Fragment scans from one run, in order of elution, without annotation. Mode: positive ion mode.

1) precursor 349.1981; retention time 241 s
strong (>30%): 349.196 257.185
medium (5-30%): 332.193 331.194 315.198 315.150 314.185 285.180 267.165 259.284 258.205 253.156 241.189 228.123 225.128 203.144 195.115 186.897 172.124 169.101 129.065 107.083

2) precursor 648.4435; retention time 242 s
strong (>30%): 648.447
medium (5-30%): 646.450 646.403 645.395 631.438 620.786 552.722 529.350 501.206 476.945 378.997 355.040 333.201 293.196 263.186 255.137 235.149 230.104 219.118 191.129 177.109 172.850

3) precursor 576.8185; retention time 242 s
strong (>30%): 557.356 341.231 337.230 206.135 193.045 133.086
medium (5-30%): 574.381 574.243 568.828 556.167 530.564 467.023 395.176 383.230 327.128 291.174 243.151 221.113 219.154 205.108 177.109 147.091

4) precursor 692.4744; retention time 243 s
strong (>30%): 692.476
medium (5-30%): 690.485 690.458 678.330 676.458 648.038 623.016 578.270 444.186 315.103 289.097 261.167 241.163 199.122 191.136 177.112 133.086 115.073 105.094 89.057 87.044 80.945

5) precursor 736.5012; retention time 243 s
strong (>30%): 736.503 133.086
medium (5-30%): 733.770 717.054 713.285 710.775 644.144 642.464 599.625 542.370 541.329 375.180 337.213 287.145 233.064 221.147 177.111 137.060 135.089 129.095 117.096 87.044

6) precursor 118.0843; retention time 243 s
strong (>30%): 118.086
medium (5-30%): 100.074 76.930

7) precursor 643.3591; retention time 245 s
strong (>30%): 193.046 133.084
medium (5-30%): 641.806 640.402 639.440 587.571 504.239 476.992 413.175 385.136 369.156 333.192 321.118 281.104 278.189 238.876 232.127 219.129 216.142 180.934 167.118 149.020

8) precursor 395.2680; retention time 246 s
strong (>30%): 118.088
medium (5-30%): 393.309 393.248 393.206 377.145 375.286 375.217 359.145 337.196 329.187 311.043 300.946 289.107 281.143 278.183 277.142 253.116 211.985 171.149 164.078 119.094 107.075

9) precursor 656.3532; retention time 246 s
strong (>30%): 653.387 627.289 611.089 601.079 544.900 499.333 483.775 407.124 306.145 263.158 238.077 193.044 191.100 177.113 168.112 133.087 114.090 87.047
medium (5-30%): 641.335 576.366 237.069 134.086

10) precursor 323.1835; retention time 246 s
strong (>30%): 323.185 321.230 232.177 230.212 186.131
medium (5-30%): 321.209 305.230 298.068 285.105 276.178 269.189 262.186 262.096 259.207 243.179 235.132 233.117 221.114 191.144 191.018 113.985 107.087

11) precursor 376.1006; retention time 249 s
strong (>30%): 193.048 156.077 116.073
medium (5-30%): 374.276 339.189 335.156 327.183 315.125 313.187 297.041 291.070 261.116 261.082 249.128 243.082 232.042 180.044 149.035 133.084 103.072 101.057
weak (<5%): 357.201

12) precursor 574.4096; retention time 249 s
strong (>30%): 574.412
medium (5-30%): 572.328 558.390 557.378 441.049 379.279 371.168 357.135 351.188 314.212 282.203 263.189 238.133 228.120 219.146 205.145 191.123 164.114 159.095 101.059 99.034 89.060

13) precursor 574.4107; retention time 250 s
strong (>30%): 574.419 572.396 558.377 557.391 103.073
medium (5-30%): 572.318 559.131 528.360 387.140 365.216 348.202 307.203 305.161 263.185 257.059 228.116 177.078 159.104 147.096 133.086 131.069 89.057

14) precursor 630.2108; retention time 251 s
strong (>30%): 228.122
medium (5-30%): 628.213 610.339 573.140 463.262 459.526 435.145 425.085 423.154 415.236 402.215 390.209 385.100 343.129 334.200 297.917 285.126 243.149 229.101 206.139 177.112 117.089

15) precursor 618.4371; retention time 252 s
strong (>30%): 618.442 601.416 289.948
medium (5-30%): 616.420 613.347 579.989 562.360 540.016 504.592 500.018 478.046 423.315 369.087 351.234 311.212 274.928 269.933 254.149 225.927 193.047 147.105 131.107

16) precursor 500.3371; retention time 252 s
strong (>30%): 500.338 498.357 498.255 483.313 466.200 466.156 441.040 397.267 350.657 340.019 328.144 325.121 261.168 240.163 228.121 207.056 197.049 193.046 189.106 133.084 118.100 89.063

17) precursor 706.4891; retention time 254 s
strong (>30%): 706.490
medium (5-30%): 691.475 690.472 689.462 611.210 559.299 506.161 449.243 430.186 399.259 384.184 359.172 326.196 277.097 265.172 251.150 227.083 191.127 177.112 133.085 117.092 103.072

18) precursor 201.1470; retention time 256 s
strong (>30%): 186.150 177.973 157.075 127.114

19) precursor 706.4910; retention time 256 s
strong (>30%): 706.492
medium (5-30%): 704.476 703.421 690.476 689.464 513.134 489.103 480.057 393.153 373.191 372.156 370.204 359.220 307.172 305.164 228.118 222.132 177.108 157.124 119.105 103.074 101.060

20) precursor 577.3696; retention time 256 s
strong (>30%): 359.219
medium (5-30%): 526.259 506.934 504.152 429.163 413.186 373.198 360.225 344.135 341.211 285.130 254.134 248.914 241.141 238.077 237.071 228.123 193.051 181.084 177.112 133.094 89.059

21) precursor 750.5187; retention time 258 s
strong (>30%): 750.519
medium (5-30%): 748.486 746.810 714.420 701.716 651.344 647.611 603.331 530.332 492.024 391.201 388.163 339.165 263.194 248.082 221.144 215.117 147.081 133.083 103.073 89.060 88.047

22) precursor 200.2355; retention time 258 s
strong (>30%): 200.236
medium (5-30%): 182.164 163.116
weak (<5%): 194.929 160.044 159.964

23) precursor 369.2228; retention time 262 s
strong (>30%): 369.225 323.082 306.073 305.072 259.115
medium (5-30%): 333.210 331.209 313.175 291.157 284.959 270.206 259.203 258.118 244.097 243.091 226.127 195.111 185.091 172.088 171.114 167.033 161.097

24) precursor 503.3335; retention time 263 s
strong (>30%): 503.338 500.322 483.343 469.211 426.135 421.232 416.210 347.224 312.180 269.098 267.207 234.133 233.174 232.142 226.058 188.122 166.088 141.092 133.095 129.088 127.065 110.050

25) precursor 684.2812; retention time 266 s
strong (>30%): 684.285 682.438 681.430
medium (5-30%): 682.311 668.266 667.266 645.381 624.203 554.270 554.173 517.174 423.129 386.094 385.117 355.182 349.215 341.062 309.184 270.205 193.043 177.109 168.105

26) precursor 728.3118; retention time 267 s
strong (>30%): 728.303 726.469 725.465 385.087 375.218
medium (5-30%): 726.070 711.275 671.325 641.130 637.105 493.096 429.246 429.112 423.061 403.155 395.019 376.217 373.211 362.136 302.110 227.010 206.138

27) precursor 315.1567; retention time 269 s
strong (>30%): 315.160 299.198 289.209 271.206 255.213 253.235 253.187 243.212 225.164 213.162 211.194 211.148 197.127 179.105 175.113 173.059 169.040 155.079 149.090 123.114 121.098 104.075

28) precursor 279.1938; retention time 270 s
strong (>30%): 279.190 277.194 261.185 250.125 233.182 225.075 215.174 215.156 206.143 192.081 159.112 153.090
medium (5-30%): 217.190 147.114

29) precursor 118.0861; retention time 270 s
strong (>30%): 118.085

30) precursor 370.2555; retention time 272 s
strong (>30%): 368.257
medium (5-30%): 355.212 337.199 335.219 333.210 289.214 89.056
weak (<5%): 336.220 335.168 317.215 315.252 287.219 281.179 277.218 274.185 272.087 249.150 225.068 216.186 189.085 179.110 147.114

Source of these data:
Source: Homo sapiens
MS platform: maXis
Preparation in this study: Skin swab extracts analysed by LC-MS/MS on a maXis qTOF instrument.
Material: skin swab extract
Project: skin swabs
